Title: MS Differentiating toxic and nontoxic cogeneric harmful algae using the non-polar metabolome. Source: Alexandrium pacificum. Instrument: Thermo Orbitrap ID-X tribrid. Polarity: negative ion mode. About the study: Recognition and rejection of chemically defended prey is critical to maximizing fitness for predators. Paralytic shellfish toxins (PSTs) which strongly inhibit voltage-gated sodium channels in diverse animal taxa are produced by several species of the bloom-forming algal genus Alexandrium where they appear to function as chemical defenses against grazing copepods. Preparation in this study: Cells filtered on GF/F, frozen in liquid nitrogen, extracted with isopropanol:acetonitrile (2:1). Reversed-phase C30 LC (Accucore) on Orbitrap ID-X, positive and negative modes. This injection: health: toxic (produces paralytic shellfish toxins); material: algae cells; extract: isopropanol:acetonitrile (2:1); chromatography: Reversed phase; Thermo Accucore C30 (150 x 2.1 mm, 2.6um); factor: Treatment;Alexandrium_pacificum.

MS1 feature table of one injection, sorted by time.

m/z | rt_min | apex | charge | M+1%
465.396 | 2.91 | 3.9e5 | - | -
680.474 | 2.91 | 3.8e5 | 1 | 32
703.456 | 2.91 | 3.0e5 | 1 | 61
803.197 | 2.91 | 2.6e5 | 1 | 73
521.459 | 2.91 | 2.1e5 | - | -
662.464 | 2.91 | 1.9e5 | - | -
667.479 | 2.91 | 1.7e5 | 1 | 62
637.541 | 2.91 | 1.5e5 | - | -
426.367 | 2.91 | 1.3e5 | - | -
1665.960 | 2.91 | 1.2e5 | - | -
749.464 | 2.91 | 1.1e5 | - | -
679.552 | 2.91 | 1.0e5 | - | -
895.554 | 2.91 | 1.0e5 | - | -
663.448 | 2.92 | 4.9e5 | - | -
1027.564 | 2.92 | 4.3e5 | 1 | 73
637.386 | 2.92 | 4.0e5 | 1 | 54
950.600 | 2.92 | 3.0e5 | 1 | 44
792.489 | 2.92 | 1.3e5 | - | -
795.406 | 2.92 | 1.1e5 | - | -
883.554 | 2.92 | 1.1e5 | - | -
1938.131 | 2.92 | 1.0e5 | 1 | 141
853.457 | 2.92 | 9.9e4 | - | -
625.385 | 2.92 | 4.0e5 | 1 | 47
787.467 | 2.92 | 1.9e5 | 1 | 56
669.437 | 2.92 | 1.3e5 | - | -
748.462 | 2.92 | 1.2e5 | - | -
710.503 | 2.92 | 1.2e5 | 1 | 60
871.508 | 2.92 | 1.2e5 | - | -
789.537 | 2.93 | 1.8e5 | - | -
487.395 | 2.93 | 1.5e5 | - | -
678.435 | 2.93 | 1.4e5 | - | -
778.457 | 2.94 | 4.7e5 | 1 | 31
711.423 | 2.94 | 3.8e5 | 1 | 46
732.467 | 2.94 | 3.6e5 | 1 | 37
1047.552 | 2.94 | 3.2e5 | 1 | 66
1002.689 | 2.94 | 2.8e5 | 1 | 66
655.413 | 2.94 | 2.8e5 | 1 | 32
749.491 | 2.94 | 9.6e4 | - | -
560.398 | 2.95 | 2.4e5 | - | -
689.499 | 2.95 | 2.4e5 | 1 | 54
770.543 | 2.95 | 2.2e5 | 1 | 47
678.495 | 2.95 | 1.7e5 | - | -
781.752 | 2.95 | 1.6e5 | - | -
611.525 | 2.95 | 1.1e5 | - | -
159.975 | 2.95 | 1.1e5 | - | -
462.359 | 2.96 | 5.5e5 | 1 | 34
883.483 | 2.96 | 5.1e5 | 1 | 42
595.494 | 2.96 | 3.3e5 | - | -
806.564 | 2.96 | 3.2e5 | 1 | 35
623.452 | 2.96 | 3.0e5 | 1 | 41
579.499 | 2.96 | 2.5e5 | - | -
654.450 | 2.96 | 2.2e5 | - | -
903.472 | 2.96 | 2.1e5 | 1 | 54
895.590 | 2.96 | 1.7e5 | 1 | 49
403.346 | 2.96 | 1.5e5 | - | -
527.353 | 2.96 | 1.3e5 | - | -
857.482 | 2.96 | 1.3e5 | - | -
656.447 | 2.96 | 1.1e5 | - | -
878.591 | 2.96 | 1.0e5 | - | -
565.447 | 2.97 | 5.1e5 | 1 | 49
425.364 | 2.97 | 3.8e5 | - | -
827.496 | 2.97 | 3.5e5 | 1 | 51
853.579 | 2.97 | 3.0e5 | 1 | 58
686.477 | 2.97 | 2.7e5 | - | -
467.448 | 2.97 | 1.8e5 | - | -
1255.671 | 2.97 | 1.8e5 | 1 | 73
643.436 | 2.97 | 1.4e5 | - | -
865.544 | 2.97 | 1.3e5 | 1 | 61
787.522 | 2.97 | 1.3e5 | - | -
770.469 | 2.97 | 1.1e5 | - | -
749.451 | 2.97 | 9.7e4 | - | -
913.601 | 2.98 | 2.3e5 | 1 | 68
810.483 | 2.98 | 2.0e5 | 1 | 53
814.548 | 2.98 | 2.0e5 | 1 | 45
591.463 | 2.98 | 1.6e5 | - | -
782.488 | 2.98 | 1.4e5 | - | -
736.498 | 2.98 | 1.3e5 | - | -
667.396 | 2.98 | 1.3e5 | - | -
764.493 | 2.98 | 1.1e5 | - | -
679.498 | 2.98 | 1.1e5 | - | -
953.473 | 2.99 | 5.9e5 | 1 | 58
537.490 | 2.99 | 4.2e5 | 1 | 48
856.485 | 2.99 | 2.1e5 | - | -
1609.993 | 2.99 | 1.9e5 | 1 | 100
665.417 | 2.99 | 1.8e5 | - | -
658.482 | 2.99 | 1.8e5 | - | -
829.467 | 3.00 | 6.6e5 | 1 | 61
618.458 | 3.00 | 4.7e5 | 1 | 46
695.510 | 3.00 | 3.5e5 | 1 | 47
691.479 | 3.00 | 2.3e5 | 1 | 53
795.494 | 3.00 | 1.4e5 | - | -
170.833 | 3.01 | 3.6e5 | - | -
1824.077 | 3.01 | 2.4e5 | 1 | 84
174.829 | 3.01 | 1.7e5 | - | -
828.518 | 3.01 | 1.4e5 | 1 | 69
941.516 | 3.01 | 1.2e5 | - | -
466.399 | 3.01 | 1.1e5 | - | -
779.467 | 3.01 | 1.0e5 | - | -
535.474 | 3.02 | 6.4e5 | 1 | 40
1631.981 | 3.02 | 4.7e5 | 1 | 92
940.513 | 3.02 | 3.6e5 | 1 | 24
1732.013 | 3.02 | 3.5e5 | 1 | 153
168.836 | 3.02 | 3.2e5 | - | -
172.830 | 3.02 | 2.4e5 | - | -
651.484 | 3.02 | 1.7e5 | 1 | 43
1005.502 | 3.02 | 1.4e5 | 1 | 60
346.177 | 3.02 | 1.4e5 | - | -
172.832 | 3.02 | 1.3e5 | - | -
835.501 | 3.02 | 1.3e5 | - | -
553.449 | 3.02 | 1.1e5 | - | -
197.808 | 3.03 | 4.2e5 | - | -
195.811 | 3.03 | 3.4e5 | - | -
705.471 | 3.03 | 2.1e5 | - | -
702.443 | 3.03 | 1.3e5 | - | -
825.549 | 3.03 | 1.0e5 | - | -
851.495 | 3.04 | 4.7e5 | 1 | 52
741.495 | 3.04 | 4.6e5 | - | -
383.353 | 3.04 | 2.2e5 | - | -
929.549 | 3.04 | 1.6e5 | 1 | 43
1097.568 | 3.04 | 1.3e5 | - | -
539.506 | 3.04 | 1.2e5 | - | -
1771.113 | 3.04 | 1.1e5 | 1 | 81
967.665 | 3.04 | 3.0e5 | 1 | 83
771.484 | 3.04 | 2.4e5 | 1 | 57
1051.255 | 3.04 | 1.1e5 | - | -
859.546 | 3.05 | 2.3e5 | - | -
821.493 | 3.05 | 1.9e5 | 2 | 103
575.468 | 3.05 | 1.8e5 | - | -
619.530 | 3.05 | 9.9e4 | - | -
897.570 | 3.06 | 4.5e5 | 1 | 61
931.689 | 3.06 | 4.0e5 | 1 | 62
683.474 | 3.06 | 2.9e5 | 1 | 38
846.574 | 3.06 | 2.4e5 | 1 | 44
505.333 | 3.07 | 3.8e5 | 1 | 45
797.452 | 3.07 | 3.1e5 | - | -
883.483 | 3.07 | 2.3e5 | - | -
837.585 | 3.07 | 2.2e5 | 1 | 59
802.548 | 3.07 | 1.6e5 | - | -
1072.520 | 3.07 | 1.6e5 | 1 | 42
1071.633 | 3.07 | 1.2e5 | - | -
679.552 | 3.07 | 1.1e5 | - | -
1093.617 | 3.08 | 6.5e5 | 1 | 80
781.478 | 3.08 | 5.2e5 | - | -
620.440 | 3.08 | 1.5e5 | - | -
803.441 | 3.08 | 1.1e5 | 1 | 80
957.636 | 3.08 | 1.0e5 | 1 | 81
751.456 | 3.08 | 9.8e4 | - | -
553.483 | 3.09 | 4.1e5 | 1 | 47
686.477 | 3.09 | 3.7e5 | - | -
816.481 | 3.09 | 2.5e5 | 1 | 58
499.320 | 3.09 | 2.4e5 | 1 | 37
715.455 | 3.09 | 2.3e5 | - | -
753.471 | 3.09 | 2.1e5 | - | -
619.436 | 3.09 | 2.1e5 | - | -
567.462 | 3.09 | 1.8e5 | - | -
805.466 | 3.09 | 1.6e5 | - | -
792.473 | 3.09 | 1.6e5 | 1 | 50
612.430 | 3.09 | 1.6e5 | - | -
929.473 | 3.09 | 1.5e5 | 1 | 59
502.355 | 3.09 | 1.5e5 | - | -
832.476 | 3.09 | 1.4e5 | - | -
672.461 | 3.09 | 1.3e5 | - | -
480.451 | 3.09 | 1.3e5 | - | -
814.530 | 3.09 | 1.2e5 | - | -
652.560 | 3.09 | 1.2e5 | - | -
692.443 | 3.09 | 1.2e5 | - | -
945.471 | 3.09 | 1.1e5 | - | -
691.588 | 3.09 | 1.1e5 | - | -
497.422 | 3.09 | 1.0e5 | - | -
465.018 | 3.09 | 1.0e5 | - | -
887.478 | 3.09 | 1.0e5 | - | -
567.499 | 3.10 | 4.2e5 | 1 | 32
704.495 | 3.10 | 3.8e5 | - | -
678.495 | 3.10 | 3.1e5 | - | -
384.189 | 3.10 | 3.1e5 | - | -
1543.057 | 3.10 | 3.1e5 | 1 | 80
791.511 | 3.10 | 2.7e5 | 1 | 55
767.478 | 3.10 | 2.7e5 | 1 | 31
672.497 | 3.10 | 2.7e5 | 1 | 53
715.479 | 3.10 | 2.5e5 | 1 | 71
605.397 | 3.10 | 2.2e5 | - | -
796.504 | 3.10 | 2.1e5 | 1 | 41
668.466 | 3.10 | 2.0e5 | - | -
159.975 | 3.10 | 1.7e5 | - | -
927.617 | 3.10 | 1.6e5 | 1 | 71
641.463 | 3.10 | 1.5e5 | 1 | 65
1613.013 | 3.10 | 1.5e5 | - | -
192.989 | 3.10 | 1.3e5 | - | -
649.541 | 3.10 | 1.1e5 | - | -
804.481 | 3.10 | 1.1e5 | - | -
475.359 | 3.10 | 1.1e5 | - | -
694.440 | 3.10 | 1.1e5 | - | -
579.027 | 3.10 | 1.0e5 | - | -
487.020 | 3.10 | 1.0e5 | - | -
483.009 | 3.10 | 9.6e4 | - | -
855.595 | 3.11 | 4.4e5 | 1 | 40
702.472 | 3.11 | 3.1e5 | 1 | 33
283.265 | 3.11 | 2.7e5 | - | -
760.454 | 3.11 | 2.4e5 | - | -
861.514 | 3.11 | 2.0e5 | - | -
723.459 | 3.11 | 1.6e5 | - | -
953.495 | 3.11 | 1.6e5 | - | -
632.429 | 3.11 | 1.3e5 | - | -
480.415 | 3.11 | 1.2e5 | - | -
387.026 | 3.11 | 1.1e5 | - | -
790.548 | 3.12 | 6.5e5 | 1 | 56
788.486 | 3.12 | 4.8e5 | - | -
896.517 | 3.12 | 2.5e5 | 1 | 50
744.459 | 3.12 | 2.2e5 | 1 | 62
1673.098 | 3.12 | 1.7e5 | 1 | 118
1706.012 | 3.12 | 1.2e5 | - | -
669.452 | 3.13 | 5.3e5 | 1 | 54
1253.773 | 3.13 | 1.7e5 | 1 | 91
648.484 | 3.13 | 1.1e5 | - | -
204.989 | 3.13 | 1.1e5 | - | -
679.456 | 3.13 | 1.1e5 | - | -
276.992 | 3.13 | 1.0e5 | - | -
839.564 | 3.14 | 5.8e5 | 1 | 53
703.456 | 3.14 | 4.9e5 | 1 | 44
729.472 | 3.14 | 4.1e5 | 1 | 52
920.647 | 3.14 | 1.2e5 | 1 | 92
1031.596 | 3.15 | 2.1e5 | - | -
763.389 | 3.15 | 1.6e5 | 1 | 65
729.516 | 3.15 | 1.4e5 | - | -
768.527 | 3.15 | 1.1e5 | - | -
725.479 | 3.15 | 1.1e5 | - | -
673.468 | 3.16 | 6.2e5 | 1 | 49
1559.980 | 3.16 | 6.0e5 | 1 | 86
813.483 | 3.16 | 5.7e5 | 1 | 46
1055.596 | 3.16 | 2.8e5 | 1 | 68
481.463 | 3.16 | 1.6e5 | - | -
174.829 | 3.16 | 1.2e5 | - | -
651.557 | 3.16 | 2.5e5 | - | -
495.370 | 3.16 | 2.4e5 | - | -
696.542 | 3.16 | 2.4e5 | 1 | 45
1583.981 | 3.16 | 2.2e5 | 1 | 70
796.462 | 3.16 | 2.1e5 | - | -
397.369 | 3.16 | 2.0e5 | - | -
766.547 | 3.16 | 2.0e5 | 1 | 54
549.490 | 3.16 | 2.0e5 | 1 | 31
743.558 | 3.16 | 1.8e5 | 1 | 51
634.469 | 3.16 | 1.7e5 | - | -
717.495 | 3.16 | 1.5e5 | - | -
775.516 | 3.16 | 1.4e5 | 1 | 76
779.487 | 3.16 | 1.3e5 | - | -
691.588 | 3.16 | 1.1e5 | - | -
677.572 | 3.16 | 9.9e4 | - | -
933.499 | 3.16 | 9.9e4 | - | -
641.478 | 3.17 | 6.5e5 | 1 | 45
831.455 | 3.17 | 6.3e5 | 1 | 44
1527.943 | 3.17 | 5.6e5 | 1 | 85
664.479 | 3.17 | 5.2e5 | 1 | 47
170.833 | 3.17 | 4.6e5 | - | -
479.448 | 3.17 | 3.4e5 | - | -
742.475 | 3.17 | 3.2e5 | - | -
299.099 | 3.17 | 2.4e5 | - | -
728.459 | 3.17 | 2.1e5 | - | -
769.464 | 3.17 | 1.9e5 | 1 | 38
637.541 | 3.17 | 1.8e5 | - | -
423.385 | 3.17 | 1.7e5 | - | -
411.384 | 3.17 | 1.6e5 | - | -
563.504 | 3.17 | 1.5e5 | 1 | 48
595.411 | 3.17 | 1.4e5 | - | -
647.453 | 3.17 | 1.4e5 | 1 | 61
665.572 | 3.17 | 1.2e5 | - | -
605.551 | 3.17 | 1.1e5 | - | -
679.552 | 3.17 | 1.1e5 | - | -
911.586 | 3.17 | 1.0e5 | 1 | 62
914.579 | 3.17 | 1.0e5 | 1 | 73
511.438 | 3.17 | 9.9e4 | - | -
521.459 | 3.17 | 9.7e4 | - | -
195.811 | 3.18 | 4.6e5 | - | -
439.380 | 3.18 | 2.9e5 | 1 | 32
172.830 | 3.18 | 2.9e5 | - | -
453.395 | 3.18 | 2.8e5 | - | -
692.421 | 3.18 | 2.7e5 | - | -
733.574 | 3.18 | 2.2e5 | 1 | 54
231.932 | 3.18 | 2.0e5 | - | -
955.564 | 3.18 | 1.9e5 | 1 | 71
172.832 | 3.18 | 1.6e5 | - | -
481.427 | 3.18 | 1.6e5 | - | -
485.433 | 3.18 | 1.5e5 | - | -
577.483 | 3.18 | 1.4e5 | 1 | 52
580.502 | 3.18 | 1.4e5 | - | -
345.104 | 3.18 | 1.4e5 | - | -
1009.588 | 3.18 | 1.4e5 | 1 | 58
711.505 | 3.19 | 5.5e5 | 1 | 42
1535.981 | 3.19 | 4.3e5 | 1 | 93
650.500 | 3.19 | 3.7e5 | 1 | 47
600.430 | 3.19 | 3.4e5 | - | -
1143.633 | 3.19 | 3.3e5 | 1 | 56
493.427 | 3.19 | 2.1e5 | - | -
173.436 | 3.19 | 1.6e5 | - | -
709.599 | 3.19 | 1.1e5 | - | -
671.510 | 3.19 | 1.1e5 | - | -
807.483 | 3.20 | 3.2e5 | 1 | 47
981.580 | 3.20 | 2.9e5 | 1 | 75
479.411 | 3.20 | 2.1e5 | 1 | 40
656.466 | 3.20 | 2.0e5 | - | -
1111.589 | 3.20 | 1.4e5 | 1 | 62
638.446 | 3.20 | 1.1e5 | - | -
1762.071 | 3.20 | 1.0e5 | - | -
885.499 | 3.21 | 4.4e5 | 1 | 47
877.216 | 3.21 | 3.6e5 | 1 | 55
1635.065 | 3.21 | 2.0e5 | 1 | 147
423.007 | 3.21 | 1.1e5 | - | -
734.483 | 3.21 | 9.9e4 | - | -
1689.109 | 3.22 | 2.2e5 | 1 | 128
997.594 | 3.22 | 1.1e5 | 1 | 88
1915.199 | 3.23 | 2.9e5 | 1 | 128
1065.271 | 3.23 | 1.6e5 | 1 | 52
772.558 | 3.23 | 1.5e5 | 1 | 43
681.494 | 3.23 | 1.0e5 | - | -
837.516 | 3.24 | 3.6e5 | 1 | 47
731.558 | 3.24 | 2.4e5 | 1 | 71
931.688 | 3.24 | 1.6e5 | 1 | 71
984.583 | 3.25 | 6.1e5 | 1 | 52
931.564 | 3.25 | 3.5e5 | 1 | 54
828.548 | 3.25 | 2.9e5 | 1 | 51
906.567 | 3.25 | 2.5e5 | 1 | 53
788.486 | 3.25 | 2.0e5 | - | -
856.557 | 3.25 | 1.4e5 | - | -
1688.162 | 3.27 | 6.2e5 | 1 | 88
818.496 | 3.27 | 2.1e5 | - | -
740.532 | 3.27 | 1.7e5 | 1 | 46
739.479 | 3.27 | 1.6e5 | - | -
751.467 | 3.27 | 1.4e5 | 1 | 69
795.494 | 3.27 | 9.8e4 | - | -
1739.125 | 3.27 | 9.7e4 | 1 | 121
839.498 | 3.28 | 5.5e5 | 1 | 46
691.455 | 3.28 | 5.1e5 | 1 | 39
935.514 | 3.28 | 3.3e5 | - | -
569.421 | 3.28 | 2.1e5 | 1 | 32
673.468 | 3.29 | 4.1e5 | - | -
1639.093 | 3.29 | 2.9e5 | 1 | 123
806.535 | 3.29 | 2.4e5 | 1 | 52
607.530 | 3.29 | 2.1e5 | 1 | 44
1034.526 | 3.29 | 1.8e5 | 1 | 64
834.557 | 3.29 | 1.3e5 | - | -
847.569 | 3.29 | 1.2e5 | - | -
790.548 | 3.29 | 1.1e5 | - | -
716.532 | 3.30 | 5.7e5 | 1 | 36
884.551 | 3.30 | 5.7e5 | 1 | 47
753.471 | 3.30 | 4.8e5 | 1 | 57
705.471 | 3.30 | 3.6e5 | 1 | 31
1422.993 | 3.30 | 2.9e5 | 1 | 112
715.479 | 3.30 | 2.1e5 | 1 | 52
936.518 | 3.30 | 1.6e5 | 1 | 37
523.438 | 3.30 | 1.5e5 | 1 | 46
679.479 | 3.30 | 1.3e5 | 1 | 48
575.504 | 3.30 | 1.1e5 | - | -
857.498 | 3.30 | 1.0e5 | - | -
831.538 | 3.31 | 3.3e5 | 1 | 47
453.395 | 3.31 | 2.7e5 | - | -
649.468 | 3.31 | 2.7e5 | 1 | 53
729.471 | 3.31 | 1.9e5 | 1 | 52
688.462 | 3.31 | 1.6e5 | - | -
706.511 | 3.31 | 1.6e5 | - | -
679.588 | 3.31 | 1.5e5 | 1 | 49
999.534 | 3.31 | 1.3e5 | - | -
391.001 | 3.31 | 1.2e5 | - | -
779.487 | 3.32 | 4.5e5 | 1 | 57
579.499 | 3.32 | 2.8e5 | 1 | 42
723.484 | 3.32 | 1.9e5 | 1 | 60
745.467 | 3.32 | 1.4e5 | 1 | 67
495.443 | 3.32 | 1.3e5 | - | -
694.437 | 3.33 | 4.0e5 | - | -
985.519 | 3.33 | 3.6e5 | 1 | 76
607.530 | 3.33 | 3.0e5 | - | -
760.558 | 3.33 | 2.7e5 | 1 | 44
493.427 | 3.33 | 2.7e5 | - | -
682.526 | 3.33 | 1.4e5 | 1 | 58
634.505 | 3.33 | 1.4e5 | 1 | 43
699.484 | 3.33 | 1.1e5 | - | -
684.484 | 3.33 | 1.1e5 | - | -
581.515 | 3.34 | 4.0e5 | 1 | 38
748.498 | 3.34 | 3.3e5 | 1 | 53
670.482 | 3.34 | 2.7e5 | 1 | 36
714.471 | 3.34 | 2.0e5 | - | -
563.504 | 3.34 | 1.7e5 | 1 | 50
763.421 | 3.34 | 1.6e5 | 1 | 37
355.321 | 3.34 | 1.5e5 | - | -
688.492 | 3.34 | 1.3e5 | 1 | 47
469.030 | 3.34 | 1.1e5 | - | -
815.499 | 3.35 | 4.1e5 | 1 | 46
890.600 | 3.35 | 2.2e5 | 1 | 55
727.515 | 3.35 | 1.1e5 | - | -
794.488 | 3.35 | 1.1e5 | - | -
551.506 | 3.35 | 9.8e4 | - | -
821.553 | 3.36 | 6.0e5 | 1 | 57
710.558 | 3.36 | 1.4e5 | - | -
341.004 | 3.36 | 1.4e5 | - | -
911.514 | 3.36 | 1.3e5 | - | -
874.605 | 3.36 | 1.2e5 | 1 | 59
1265.983 | 3.36 | 1.2e5 | - | -
741.471 | 3.36 | 1.2e5 | 1 | 61
715.500 | 3.36 | 1.0e5 | - | -
515.426 | 3.36 | 9.7e4 | - | -
819.538 | 3.37 | 5.8e5 | 1 | 41
955.564 | 3.37 | 3.7e5 | 1 | 62
